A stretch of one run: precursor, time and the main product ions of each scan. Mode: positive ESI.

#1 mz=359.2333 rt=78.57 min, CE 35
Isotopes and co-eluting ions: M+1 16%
ProductMz | int
---: | ---:
342.2844 | 999
341.4166 | 286
331.3698 | 146
314.2819 | 126
324.3726 | 106
276.2201 | 80
300.2251 | 51
282.3224 | 43
296.2811 | 36
313.2740 | 29
317.3801 | 28
299.2453 | 26
259.1861 | 25
306.3091 | 22
149.9899 | 21

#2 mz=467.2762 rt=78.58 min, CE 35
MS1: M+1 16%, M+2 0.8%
ProductMz | int
---: | ---:
435.2604 | 999
403.2932 | 964
386.3556 | 52
418.3246 | 28
417.2817 | 26
449.2974 | 24

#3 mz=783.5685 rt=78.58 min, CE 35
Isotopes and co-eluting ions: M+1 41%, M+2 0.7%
ProductMz | int
---: | ---:
765.2924 | 999
505.5681 | 209
503.5302 | 209
521.3257 | 198
766.7408 | 189
627.4562 | 166
637.5760 | 155
760.4339 | 155
715.7070 | 155
249.1134 | 144
599.6126 | 134
621.5694 | 133
292.1533 | 133
654.5166 | 123
690.1984 | 123
500.2664 | 112
480.3873 | 112
682.7274 | 103
425.3094 | 90
677.8299 | 80
738.8405 | 80

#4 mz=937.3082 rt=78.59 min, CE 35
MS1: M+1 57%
ProductMz | int
---: | ---:
786.2849 | 999
920.3825 | 590
785.5528 | 521
801.2496 | 517
910.4401 | 511
876.3958 | 463
693.2944 | 415
529.1520 | 296
680.3132 | 295
723.6712 | 272
681.1454 | 272
870.6943 | 272
729.3220 | 248
903.4553 | 248
768.7422 | 231
755.3171 | 224
800.3799 | 223
913.2691 | 200
521.3306 | 176
281.2837 | 153
849.4761 | 151
841.1092 | 129

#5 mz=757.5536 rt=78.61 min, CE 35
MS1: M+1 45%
ProductMz | int
---: | ---:
497.3365 | 999
738.6096 | 255
608.8834 | 223
730.4797 | 220
739.3278 | 203
298.1995 | 152
694.7198 | 144
687.6406 | 138
645.2953 | 135
696.4749 | 129
708.9766 | 129
385.2811 | 119
735.1217 | 119
692.9208 | 115
715.3203 | 103
637.6055 | 94
573.8959 | 94
682.1727 | 88
501.4003 | 86
559.3121 | 86
485.1385 | 85
265.0585 | 79

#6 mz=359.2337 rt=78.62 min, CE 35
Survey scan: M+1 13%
ProductMz | int
---: | ---:
342.2794 | 999
331.3510 | 133
314.3569 | 116
324.2836 | 107
276.2856 | 101
300.1895 | 52
340.7014 | 52
282.1837 | 35
313.3621 | 34
299.1760 | 33
296.2995 | 31
317.3607 | 29
259.3007 | 26

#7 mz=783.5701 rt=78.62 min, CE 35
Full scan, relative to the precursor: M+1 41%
ProductMz | int
---: | ---:
765.1177 | 999
521.6503 | 604
710.6485 | 453
734.4489 | 382
503.5104 | 359
637.3963 | 336
681.7466 | 266
527.5854 | 243
707.9702 | 229
747.7647 | 220
756.1533 | 220
766.6542 | 220
691.0508 | 219
636.4990 | 198
740.7021 | 196
444.4684 | 195
544.5865 | 187

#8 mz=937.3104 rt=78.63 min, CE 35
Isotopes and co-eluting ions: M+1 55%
ProductMz | int
---: | ---:
920.6213 | 999
860.8765 | 351
734.4996 | 258
614.3264 | 233
499.4352 | 232
582.4674 | 221
792.3654 | 207
768.7631 | 160
786.3539 | 152
768.0798 | 149
495.4832 | 142
270.9578 | 136
840.7126 | 125
848.0920 | 125
629.8591 | 124
675.7421 | 114
599.6979 | 113
880.4190 | 112
785.6295 | 100
879.3043 | 100
481.6689 | 77

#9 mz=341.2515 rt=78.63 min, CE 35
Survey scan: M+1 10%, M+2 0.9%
ProductMz | int
---: | ---:
323.2606 | 999
247.2568 | 56
305.2359 | 48
135.0321 | 45
121.0074 | 36
149.0696 | 29
299.1931 | 22

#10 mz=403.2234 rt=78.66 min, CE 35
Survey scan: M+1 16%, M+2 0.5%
ProductMz | int
---: | ---:
386.2603 | 999
385.2357 | 604
375.2722 | 569
251.0768 | 317
274.2112 | 122
368.3232 | 113
347.3073 | 113
357.2570 | 97
340.3591 | 75
358.2427 | 58
291.1174 | 57
262.1368 | 52
233.1322 | 50
367.4364 | 43
279.0230 | 39

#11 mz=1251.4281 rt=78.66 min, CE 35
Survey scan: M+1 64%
ProductMz | int
---: | ---:
947.1447 | 999
1151.5034 | 839
1175.2456 | 813
1112.2389 | 737
916.4526 | 634
1192.6132 | 584
1088.2686 | 483
835.6244 | 481
915.4600 | 481
814.2206 | 480
1011.1783 | 434
779.4625 | 430
946.1312 | 430
990.3401 | 383
1084.5151 | 331

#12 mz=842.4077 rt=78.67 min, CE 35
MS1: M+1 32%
ProductMz | int
---: | ---:
713.3348 | 999
767.3724 | 252
567.3056 | 218
373.3118 | 144
696.4435 | 127
712.6816 | 126
610.2817 | 82
415.2040 | 72
502.3841 | 66
824.4808 | 63
509.3098 | 57
593.4200 | 50
363.0776 | 45
519.3645 | 45
609.5485 | 40
823.7751 | 38
695.4471 | 34
501.4575 | 32
377.2073 | 31
779.4918 | 26
825.4783 | 23
389.2360 | 23

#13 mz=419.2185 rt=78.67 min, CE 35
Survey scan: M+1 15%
ProductMz | int
---: | ---:
401.2338 | 999
273.1245 | 535
402.2293 | 412
384.3048 | 235
290.1695 | 231
225.0556 | 179
373.2704 | 174
374.2419 | 150
383.2958 | 141
189.8792 | 106
272.2284 | 103
221.0672 | 100
391.3466 | 91
267.0428 | 90
249.1939 | 86
356.3572 | 82
375.3855 | 82
208.0655 | 79
263.1773 | 77
137.8670 | 71
223.0789 | 67
308.3293 | 66

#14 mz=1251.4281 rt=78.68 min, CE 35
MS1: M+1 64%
ProductMz | int
---: | ---:
1121.8602 | 999
947.0913 | 921
1085.1267 | 722
1233.3633 | 536
1010.9984 | 438
947.9615 | 379
930.6508 | 375
1134.8999 | 335
703.4280 | 298
1087.8281 | 245
731.8150 | 223
1104.3129 | 219
1131.3599 | 168

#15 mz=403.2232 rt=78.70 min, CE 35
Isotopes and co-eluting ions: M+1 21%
ProductMz | int
---: | ---:
386.2539 | 999
385.2698 | 636
375.3043 | 600
251.1200 | 310
274.2116 | 133
347.2471 | 120
368.3155 | 115
357.2795 | 107
358.2654 | 81
340.3101 | 68
291.1448 | 64
262.1350 | 64
233.1256 | 48
279.2115 | 35
257.2799 | 23
129.9645 | 22
292.2130 | 20

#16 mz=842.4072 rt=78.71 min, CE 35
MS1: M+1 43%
ProductMz | int
---: | ---:
713.4600 | 999
712.6688 | 204
767.5621 | 198
567.3293 | 197
696.3176 | 181
373.3198 | 141
610.3089 | 103
415.2717 | 79
593.2404 | 76
502.3103 | 66
509.0671 | 56
519.4161 | 44
363.2077 | 41
501.4006 | 38
561.3023 | 33
695.6315 | 32
417.3449 | 29
824.3875 | 28
565.4531 | 28
766.8913 | 26
399.2094 | 21
533.4214 | 21

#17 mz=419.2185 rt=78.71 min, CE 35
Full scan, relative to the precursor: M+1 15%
ProductMz | int
---: | ---:
401.1882 | 999
273.1395 | 450
402.3046 | 401
290.2306 | 249
374.2487 | 196
225.0600 | 177
384.3314 | 175
383.2682 | 158
373.2056 | 144
391.3513 | 102
267.2047 | 92
308.2121 | 89
356.3036 | 86
249.0383 | 85
190.0663 | 80
137.9785 | 78
251.1564 | 73
139.9631 | 71
221.1440 | 63
208.0656 | 60
263.2518 | 58
196.1144 | 57

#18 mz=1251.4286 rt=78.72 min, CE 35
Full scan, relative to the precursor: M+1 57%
ProductMz | int
---: | ---:
916.2239 | 999
606.9178 | 985
947.2384 | 817
1232.0724 | 592
1218.6927 | 536
1121.9586 | 534

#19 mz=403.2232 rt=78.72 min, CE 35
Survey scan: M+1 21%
ProductMz | int
---: | ---:
386.2501 | 999
385.2786 | 504
375.2937 | 412
387.2242 | 383
251.1476 | 250
376.2841 | 211
274.2285 | 101
368.2840 | 83
357.2346 | 74
358.2933 | 71
347.3054 | 67
252.1888 | 55
262.1461 | 48
369.2536 | 45
291.2065 | 44
275.2540 | 40
279.0939 | 40
233.1385 | 37
340.2623 | 37
348.3808 | 31
367.4436 | 29
359.3124 | 28

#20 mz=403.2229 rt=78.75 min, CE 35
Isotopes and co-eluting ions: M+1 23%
ProductMz | int
---: | ---:
386.2504 | 999
375.2818 | 677
385.2663 | 657
251.1674 | 358
368.2417 | 146
274.2396 | 137
347.2877 | 128
357.3203 | 102
340.3524 | 92
358.3601 | 87
262.2520 | 68
291.1434 | 65
233.0780 | 47
279.1019 | 41
367.3304 | 35
292.2333 | 24
257.2097 | 24
205.1019 | 21
130.0773 | 21

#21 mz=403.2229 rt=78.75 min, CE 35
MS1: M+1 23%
ProductMz | int
---: | ---:
386.2799 | 999
385.2890 | 522
375.2709 | 452
387.2547 | 263
251.1356 | 234
376.3749 | 147
274.2336 | 101
368.2669 | 88
358.3022 | 72
347.3590 | 70
357.2772 | 68
262.1350 | 51
340.2590 | 47
291.1769 | 45
279.1373 | 41
252.1766 | 41
369.3535 | 35
233.1444 | 32
367.4493 | 27
359.3058 | 25
275.2340 | 25
292.2081 | 23

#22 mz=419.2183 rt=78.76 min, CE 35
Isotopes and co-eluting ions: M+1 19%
ProductMz | int
---: | ---:
401.2043 | 999
273.1552 | 509
402.2122 | 342
290.1261 | 253
384.3085 | 190
373.2767 | 189
225.1211 | 186
374.2354 | 141
383.2708 | 135
391.3140 | 108
221.1223 | 101
308.2953 | 80
356.2981 | 78
267.1613 | 77
251.0947 | 73
274.2345 | 70
249.1490 | 66
340.3325 | 61
208.0928 | 60
223.0122 | 56
245.2191 | 56
123.9516 | 55

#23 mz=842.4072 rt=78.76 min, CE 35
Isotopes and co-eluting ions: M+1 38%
ProductMz | int
---: | ---:
713.2534 | 999
767.4402 | 203
567.3503 | 141
696.3230 | 117
373.1914 | 112
519.2734 | 83
610.3055 | 70
502.3713 | 69
593.4388 | 69
415.2258 | 62
509.1676 | 47
825.4304 | 44
766.8217 | 39
363.1584 | 31
824.6412 | 30
533.3181 | 29
389.1740 | 29
377.3045 | 26
399.2711 | 26
417.3675 | 26
695.4285 | 21
314.3783 | 20

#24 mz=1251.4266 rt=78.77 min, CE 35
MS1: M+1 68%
ProductMz | int
---: | ---:
964.0118 | 999
1112.2029 | 898
1182.4989 | 740
1023.4717 | 706
631.2434 | 620
1069.4404 | 552
809.2228 | 539
1218.8146 | 460
1097.8435 | 385
956.4163 | 349
848.6353 | 338
974.2666 | 300
1232.8909 | 300
1121.4922 | 260

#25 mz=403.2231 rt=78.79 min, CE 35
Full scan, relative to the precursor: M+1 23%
ProductMz | int
---: | ---:
386.2692 | 999
385.3020 | 621
375.3284 | 530
251.1808 | 268
387.2993 | 114
274.2847 | 113
368.3257 | 88
347.3769 | 83
357.3194 | 82
358.3602 | 65
291.2114 | 52
340.3847 | 52
262.1852 | 51
279.2090 | 46
376.4430 | 42
233.1542 | 38
292.2647 | 22
257.3129 | 22

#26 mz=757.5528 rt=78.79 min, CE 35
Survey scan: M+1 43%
ProductMz | int
---: | ---:
501.5912 | 999
517.0143 | 537
741.5089 | 505
497.3994 | 486
739.4423 | 323
479.3012 | 308
740.5500 | 248
735.9550 | 214
713.6935 | 204
697.5718 | 191
565.3770 | 176
563.7303 | 174
684.3426 | 158
463.8562 | 147
416.2632 | 135
500.5198 | 135
519.3484 | 135
451.1992 | 134
679.6237 | 134
445.3438 | 115
625.1653 | 108
515.4070 | 108

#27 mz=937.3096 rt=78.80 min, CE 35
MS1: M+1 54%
ProductMz | int
---: | ---:
766.5012 | 999
918.6321 | 496
784.6312 | 496
785.5430 | 462
807.6642 | 456
568.2686 | 370
542.3887 | 263
569.6185 | 259
869.5688 | 222
646.3511 | 210
404.3682 | 209
793.3470 | 201
893.0740 | 194
761.9924 | 186
799.0817 | 164
757.2947 | 163
516.2746 | 162
919.5661 | 162
756.6356 | 162
546.3133 | 154
661.0020 | 150
901.7610 | 138

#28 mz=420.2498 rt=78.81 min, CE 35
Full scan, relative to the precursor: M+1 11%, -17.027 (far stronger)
ProductMz | int
---: | ---:
402.2744 | 999
401.2437 | 756
273.0673 | 676
290.0880 | 345
274.1779 | 278
374.2528 | 277
224.9330 | 230
384.3647 | 216
291.1180 | 172
375.2356 | 156
383.3336 | 155
373.2486 | 150
403.3734 | 141
356.2142 | 134
221.0807 | 115
385.4066 | 111
391.2812 | 96
267.1541 | 89
208.0684 | 85
137.9565 | 76
357.3642 | 76
263.2201 | 74

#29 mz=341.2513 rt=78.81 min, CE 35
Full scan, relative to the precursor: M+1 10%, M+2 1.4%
ProductMz | int
---: | ---:
323.2603 | 999
135.0862 | 52
247.2926 | 41
120.9991 | 34
147.0205 | 30
149.0238 | 26
109.0531 | 25
299.1913 | 23
305.2757 | 22

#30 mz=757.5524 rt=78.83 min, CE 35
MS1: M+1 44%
ProductMz | int
---: | ---:
739.8123 | 999
497.5027 | 754
501.3879 | 600
743.1473 | 293
740.6254 | 245
479.6763 | 222
445.3448 | 212
711.8245 | 193
444.2690 | 182
411.2675 | 173
537.6046 | 145
401.2486 | 143
390.4299 | 143
683.5334 | 134
557.3670 | 133
737.0793 | 127
441.3307 | 117
428.8430 | 116
698.5934 | 115
346.3658 | 115
611.4781 | 115
665.7732 | 108

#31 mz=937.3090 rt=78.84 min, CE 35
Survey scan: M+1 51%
ProductMz | int
---: | ---:
918.6021 | 999
568.3372 | 872
919.8437 | 516
784.5480 | 475
768.2812 | 307
785.6520 | 265
693.3151 | 230
807.7623 | 227
845.5002 | 211
369.3541 | 211
871.1360 | 211
536.1423 | 200
680.1877 | 196
893.3936 | 180
741.4028 | 165
543.3524 | 164
714.0034 | 164
716.7112 | 164
304.2399 | 150
875.3542 | 149
861.8068 | 149
533.3799 | 149

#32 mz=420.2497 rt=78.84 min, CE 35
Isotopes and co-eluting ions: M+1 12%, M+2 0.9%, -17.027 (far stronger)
ProductMz | int
---: | ---:
402.2529 | 999
401.2290 | 815
273.1570 | 639
384.3292 | 353
290.1385 | 294
274.2253 | 288
225.0423 | 262
374.3067 | 251
403.2938 | 229
383.3060 | 168
291.1642 | 160
373.3721 | 149
221.1061 | 138
385.2812 | 121
375.2851 | 120
308.3120 | 113
137.9835 | 110
267.1378 | 110
356.2185 | 110
251.1550 | 96
249.0555 | 90
123.9862 | 87

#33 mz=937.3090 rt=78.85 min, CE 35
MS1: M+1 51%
ProductMz | int
---: | ---:
680.1736 | 999
809.6168 | 778
800.3734 | 750
695.2664 | 728
919.9896 | 704
569.3886 | 597
922.6877 | 528
687.6489 | 519
731.4105 | 500
493.4476 | 469
775.5336 | 468
817.3749 | 466
655.1220 | 431
873.2700 | 373
756.5718 | 372
786.6220 | 372
777.4626 | 371
770.5845 | 352
820.5043 | 345
799.0235 | 343
894.7106 | 283
525.4755 | 256

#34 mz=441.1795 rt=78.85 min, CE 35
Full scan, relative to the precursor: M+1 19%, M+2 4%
ProductMz | int
---: | ---:
424.2560 | 999
423.3300 | 428
397.3475 | 234
380.1514 | 201
395.3968 | 122
409.2921 | 46
367.9136 | 43
388.9655 | 37
245.1015 | 37
422.2776 | 29
236.0333 | 23
413.4143 | 21
372.2386 | 20
308.2871 | 20
300.2029 | 20

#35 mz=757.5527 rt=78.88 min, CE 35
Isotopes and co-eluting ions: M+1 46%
ProductMz | int
---: | ---:
501.4726 | 999
573.5107 | 924
739.6918 | 889
740.4201 | 841
281.1818 | 584
517.3145 | 548
748.3519 | 544
713.3251 | 517
744.2493 | 463
525.2568 | 460
441.5135 | 429
721.4191 | 427
725.8570 | 417
497.4476 | 357
430.0207 | 356
515.5874 | 353
314.1300 | 352
467.3747 | 352
686.5766 | 336
384.2401 | 320
629.3732 | 315
714.1302 | 314

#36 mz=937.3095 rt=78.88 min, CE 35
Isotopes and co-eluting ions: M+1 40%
ProductMz | int
---: | ---:
799.1602 | 999
568.3309 | 844
790.8802 | 679
785.5912 | 624
808.6730 | 548
784.3217 | 484
862.9594 | 482
919.4721 | 465
816.9632 | 402
918.4584 | 394
531.1373 | 348
891.0701 | 330
892.6818 | 307
525.3337 | 306
728.6392 | 306
674.7192 | 284
873.3420 | 264
767.5656 | 243
664.8032 | 243
713.8747 | 222
920.2647 | 202
867.0979 | 201

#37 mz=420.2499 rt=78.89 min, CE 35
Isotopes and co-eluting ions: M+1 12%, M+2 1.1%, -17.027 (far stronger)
ProductMz | int
---: | ---:
401.2718 | 999
402.2643 | 999
273.1643 | 623
374.2945 | 359
384.3157 | 305
274.3037 | 304
290.1440 | 280
403.2077 | 260
225.0982 | 209
375.3020 | 177
373.2409 | 164
385.2664 | 146
221.1284 | 136
356.3611 | 114
291.1331 | 110
357.2827 | 106
234.0404 | 102
267.1142 | 98
137.9998 | 94
391.3415 | 94
190.1486 | 91
226.1753 | 86

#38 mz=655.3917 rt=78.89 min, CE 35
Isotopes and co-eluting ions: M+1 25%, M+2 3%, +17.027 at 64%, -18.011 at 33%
ProductMz | int
---: | ---:
637.3840 | 999
636.5690 | 841
634.8935 | 314
521.4157 | 234
643.1055 | 227
514.1570 | 200
382.8765 | 163
375.1931 | 139
414.2292 | 138
423.1326 | 136
583.8633 | 136
365.0704 | 130
183.1522 | 126
443.2175 | 126
415.4442 | 117
369.0333 | 106
499.4384 | 106
455.2225 | 106
315.2498 | 106
520.3905 | 96
413.0168 | 86
331.1531 | 86

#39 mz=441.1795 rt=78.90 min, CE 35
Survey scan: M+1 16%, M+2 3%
ProductMz | int
---: | ---:
424.1993 | 999
423.2358 | 431
397.2582 | 429
395.2776 | 346
380.3014 | 204
367.9974 | 138
342.8611 | 75
322.2395 | 49
199.2492 | 44
379.2567 | 43
425.1890 | 31
260.3039 | 30
389.0735 | 25
276.2303 | 23
273.1693 | 23
386.4256 | 21
289.1649 | 21
368.9880 | 20
376.2352 | 20
375.3219 | 20

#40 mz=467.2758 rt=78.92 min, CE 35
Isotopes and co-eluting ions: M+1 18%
ProductMz | int
---: | ---:
435.3551 | 999
403.2875 | 967
386.3478 | 91
417.4149 | 48
449.3053 | 40
338.2591 | 40
418.2961 | 27

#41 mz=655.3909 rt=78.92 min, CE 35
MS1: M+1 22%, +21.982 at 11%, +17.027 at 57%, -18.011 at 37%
ProductMz | int
---: | ---:
637.3898 | 999
636.5690 | 863
555.7192 | 277
471.2594 | 194
427.3302 | 194
492.9863 | 175
447.2435 | 172
554.6273 | 158
475.2415 | 152
627.5628 | 152
516.1121 | 144
441.1976 | 134
419.2756 | 133
285.8245 | 131
616.6616 | 131
632.6793 | 131
611.6048 | 121
573.3480 | 121
541.6480 | 120
453.0208 | 110
495.6516 | 110
626.6240 | 110

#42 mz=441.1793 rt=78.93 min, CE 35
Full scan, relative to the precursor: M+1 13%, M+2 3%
ProductMz | int
---: | ---:
424.3367 | 999
397.2241 | 497
395.2473 | 343
380.3710 | 153
413.3129 | 70
365.6842 | 50
409.2788 | 50
368.8858 | 49
367.9703 | 41
227.1173 | 35
270.8500 | 29
305.2294 | 26
330.3910 | 25
172.8328 | 24
377.3597 | 24
244.0120 | 24
383.2349 | 24
300.2943 | 24
351.0726 | 22
398.2351 | 22
220.0358 | 22
241.1816 | 20

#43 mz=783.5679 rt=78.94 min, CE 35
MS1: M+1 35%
ProductMz | int
---: | ---:
766.5485 | 999
503.7084 | 793
684.5262 | 752
770.5001 | 673
718.5517 | 594
629.0906 | 590
428.1602 | 512
489.0220 | 460
719.4153 | 433
371.2198 | 433
505.5048 | 381
739.9857 | 380
429.2341 | 355
627.1999 | 339
542.1851 | 329
710.7098 | 318
765.8796 | 311
512.6746 | 304
735.3075 | 302
457.2913 | 302
583.1419 | 290
692.8522 | 283

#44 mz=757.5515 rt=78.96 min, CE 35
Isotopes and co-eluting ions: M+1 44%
ProductMz | int
---: | ---:
738.3672 | 999
739.3022 | 614
501.3960 | 494
497.4422 | 337
748.8355 | 243
368.2866 | 214
714.7463 | 210
568.5358 | 173
617.4131 | 173
608.3942 | 165
711.1921 | 162
707.9714 | 154
479.3092 | 140
742.0255 | 131
627.4404 | 131
680.3689 | 123
527.3487 | 122
691.2540 | 121
736.2304 | 121
445.2007 | 113
602.5325 | 106
601.8256 | 105

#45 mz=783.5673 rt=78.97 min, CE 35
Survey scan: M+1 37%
ProductMz | int
---: | ---:
765.5079 | 999
766.7341 | 708
739.5639 | 655
527.3751 | 583
271.2366 | 558
757.4523 | 470
662.8873 | 436
457.3280 | 428
715.1168 | 362
530.8312 | 359
420.4520 | 358
349.2059 | 341
411.1335 | 319
503.5794 | 316
314.1834 | 315
695.8929 | 315
500.5615 | 301
728.4912 | 301
522.4362 | 300
764.7971 | 294
481.3467 | 275
574.8192 | 272

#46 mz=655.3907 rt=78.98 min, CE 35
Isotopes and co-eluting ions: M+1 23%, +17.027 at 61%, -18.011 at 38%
ProductMz | int
---: | ---:
637.4841 | 999
636.5359 | 889
634.3310 | 214
623.0869 | 193
389.4475 | 180
521.3210 | 141
613.5922 | 134
485.3291 | 115
600.8844 | 115
528.3128 | 114
435.3950 | 109
489.4553 | 103
402.4111 | 93
441.1107 | 90
493.1954 | 82
423.3118 | 82
575.9960 | 77
312.0634 | 75
581.1650 | 75
553.4000 | 75
283.1065 | 71
594.4185 | 69

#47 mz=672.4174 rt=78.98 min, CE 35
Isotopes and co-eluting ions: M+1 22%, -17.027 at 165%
ProductMz | int
---: | ---:
654.0642 | 999
613.0202 | 567
640.4042 | 533
574.6339 | 512
661.4280 | 475
573.3865 | 470
470.3015 | 445
635.4866 | 431
626.0965 | 401
636.6674 | 365
607.5369 | 330
566.3977 | 282
404.2276 | 268
650.5545 | 264
387.0439 | 264
628.5105 | 247
475.5610 | 241
672.4091 | 194
310.2520 | 192
655.3732 | 192
565.3976 | 192
508.7222 | 174

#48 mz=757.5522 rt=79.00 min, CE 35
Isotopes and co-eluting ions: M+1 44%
ProductMz | int
---: | ---:
739.3976 | 999
501.5662 | 941
746.2654 | 461
684.3563 | 406
695.7636 | 356
614.5930 | 348
497.5955 | 265
457.4439 | 254
694.1122 | 214
671.7151 | 214
665.5253 | 210
738.5057 | 202
515.0591 | 199
577.3046 | 191
723.5172 | 160
479.6594 | 156
661.6829 | 153
724.6151 | 133
714.7704 | 131
615.5339 | 124
445.2709 | 122
575.3045 | 122

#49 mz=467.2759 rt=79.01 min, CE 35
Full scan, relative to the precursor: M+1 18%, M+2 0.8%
ProductMz | int
---: | ---:
435.2808 | 999
403.2660 | 981
386.3416 | 100
338.3276 | 43
417.2573 | 38
418.3130 | 28
449.3476 | 25

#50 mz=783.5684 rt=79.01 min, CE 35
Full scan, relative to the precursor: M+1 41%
ProductMz | int
---: | ---:
723.2997 | 999
765.3030 | 958
642.4941 | 908
741.2668 | 857
766.3405 | 801
721.7009 | 656
739.5027 | 628
501.3048 | 494
457.3260 | 488
521.4361 | 433
587.4449 | 391
660.3914 | 387
510.1389 | 387
730.4260 | 372
503.5345 | 364
646.4747 | 340
747.4268 | 317
489.5730 | 301
682.9294 | 300
425.1096 | 294
345.3682 | 294
581.5286 | 294

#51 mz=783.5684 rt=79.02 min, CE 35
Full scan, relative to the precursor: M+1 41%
ProductMz | int
---: | ---:
766.4827 | 999
503.3917 | 410
629.0416 | 382
752.7781 | 268
655.6121 | 240
618.2761 | 223
714.3271 | 218
406.1880 | 208
504.4818 | 208
693.5151 | 194
559.4428 | 180
770.1605 | 167
666.4341 | 166
428.0560 | 165
719.3365 | 151
663.8965 | 139
639.2589 | 137
724.3951 | 110
725.6784 | 109

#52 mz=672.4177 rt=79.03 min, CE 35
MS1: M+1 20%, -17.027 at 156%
ProductMz | int
---: | ---:
599.5320 | 999
654.3012 | 980
657.3563 | 843
525.8350 | 754
637.3526 | 630
607.3625 | 579
575.3170 | 559
505.7283 | 495
482.8800 | 488
569.2513 | 462
519.7497 | 406
644.7896 | 378
438.3092 | 323
545.5368 | 323
486.3577 | 296
638.4119 | 295
334.9147 | 295
531.6489 | 275
568.2684 | 268
588.1781 | 268
394.1447 | 267
493.2493 | 267

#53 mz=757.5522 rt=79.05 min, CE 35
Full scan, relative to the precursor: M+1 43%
ProductMz | int
---: | ---:
501.2061 | 999
739.3121 | 935
497.4321 | 664
479.5158 | 628
681.1072 | 279
682.4176 | 274
579.9667 | 268
693.5433 | 241
666.5842 | 203
551.1263 | 199
703.5524 | 190
717.7676 | 177
412.9091 | 177
711.1220 | 165
353.3889 | 154
697.0416 | 154
642.4897 | 144
670.4284 | 143
595.2930 | 143
426.5220 | 132
740.7175 | 124
614.1757 | 120

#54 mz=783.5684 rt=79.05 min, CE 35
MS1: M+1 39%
ProductMz | int
---: | ---:
764.9083 | 999
521.2655 | 784
765.6609 | 565
707.2146 | 439
312.1532 | 397
467.3423 | 370
690.3271 | 349
413.3497 | 346
715.5510 | 342
711.2199 | 329
722.4249 | 307
739.2917 | 304
532.4951 | 301
755.2504 | 263
555.3262 | 262
691.4561 | 262
457.2275 | 251
625.7448 | 243
583.5010 | 243
760.9009 | 243
449.3443 | 225
721.7384 | 207

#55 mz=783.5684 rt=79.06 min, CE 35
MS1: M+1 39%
ProductMz | int
---: | ---:
766.3603 | 999
751.9399 | 629
438.4634 | 489
275.1803 | 385
646.2269 | 363
687.7226 | 333
612.7616 | 302
765.7017 | 286
575.7458 | 261
542.2782 | 259
752.6404 | 238
507.5306 | 228
425.3203 | 218
771.6927 | 210
740.2256 | 210
683.4646 | 209
705.0325 | 209
644.4894 | 209
681.9188 | 194
654.5322 | 194
503.5033 | 179
645.4210 | 179

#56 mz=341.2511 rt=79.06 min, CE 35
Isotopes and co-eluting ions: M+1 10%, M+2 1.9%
ProductMz | int
---: | ---:
325.2548 | 999
307.3396 | 27

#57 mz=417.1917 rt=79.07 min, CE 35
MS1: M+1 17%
ProductMz | int
---: | ---:
223.0656 | 999
399.1607 | 680
400.3306 | 402
265.1693 | 387
195.1978 | 360
389.2682 | 203
371.3007 | 174
157.0011 | 140
271.2755 | 131
181.0530 | 130
319.1811 | 124
173.0490 | 122
329.2610 | 122
355.3062 | 115
249.0788 | 115
247.0403 | 113
185.0450 | 111
199.2033 | 111
213.0769 | 107
291.1784 | 104
245.1942 | 101
167.0017 | 95

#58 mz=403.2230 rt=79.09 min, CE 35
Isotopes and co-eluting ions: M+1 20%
ProductMz | int
---: | ---:
386.2612 | 999
375.3011 | 627
385.2526 | 624
251.1889 | 339
274.1867 | 127
368.2902 | 125
347.3372 | 114
357.2902 | 110
262.1435 | 81
358.2956 | 79
340.2388 | 69
291.1033 | 65
279.2130 | 42
367.3322 | 33
233.0461 | 31
249.1689 | 22
130.0223 | 21

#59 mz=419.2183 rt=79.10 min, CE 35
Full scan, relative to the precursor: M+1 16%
ProductMz | int
---: | ---:
401.2366 | 999
273.1680 | 464
402.3250 | 334
290.1815 | 247
384.3369 | 185
383.3034 | 171
374.2691 | 159
373.3482 | 147
225.0514 | 140
272.2520 | 108
391.3175 | 95
221.0451 | 86
308.2958 | 81
356.3475 | 79
375.3264 | 69
267.1883 | 60
138.0050 | 57
222.9658 | 55
199.1225 | 51
357.4241 | 50
203.1751 | 49
190.0850 | 49

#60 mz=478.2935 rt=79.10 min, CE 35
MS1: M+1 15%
ProductMz | int
---: | ---:
337.3723 | 999
460.3667 | 802
459.7516 | 98
450.3560 | 81
346.2706 | 70
404.3474 | 67
300.1151 | 49
413.1311 | 33
284.2349 | 25

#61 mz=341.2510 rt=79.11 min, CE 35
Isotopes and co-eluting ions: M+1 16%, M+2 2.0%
ProductMz | int
---: | ---:
325.2138 | 999
307.2114 | 41

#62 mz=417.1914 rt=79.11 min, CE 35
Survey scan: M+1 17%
ProductMz | int
---: | ---:
223.0790 | 999
399.2308 | 941
265.1772 | 562
400.2558 | 519
195.1425 | 435
389.2813 | 319
199.1105 | 300
181.0548 | 248
171.0839 | 240
239.2038 | 229
249.0327 | 227
271.2045 | 211
169.0469 | 208
173.0126 | 188
305.0495 | 186
329.3442 | 186
152.9581 | 178
167.0872 | 178
241.2316 | 176
227.1979 | 174
231.0429 | 165
157.0219 | 164

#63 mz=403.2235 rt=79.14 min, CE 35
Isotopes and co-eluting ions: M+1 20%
ProductMz | int
---: | ---:
386.3286 | 999
385.2382 | 690
375.2467 | 569
251.1760 | 312
368.2935 | 146
357.2159 | 129
274.2922 | 121
347.2634 | 113
340.2182 | 71
262.0958 | 62
291.1920 | 61
358.3429 | 60
279.1196 | 57
367.4013 | 55
233.1664 | 36
129.9636 | 28
205.0265 | 26
292.3097 | 21
257.2395 | 20

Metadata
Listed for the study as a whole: Petroselinum crispum, blank sample
MS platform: LTQ-FT (Thermo Fisher Scientific)
This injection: treatment: cultivation shelf grown, 34S labeled; cultivar: Paramount; organism: Petroselinum crispum; tissue: root
Study: LC-MS analysis of parsley
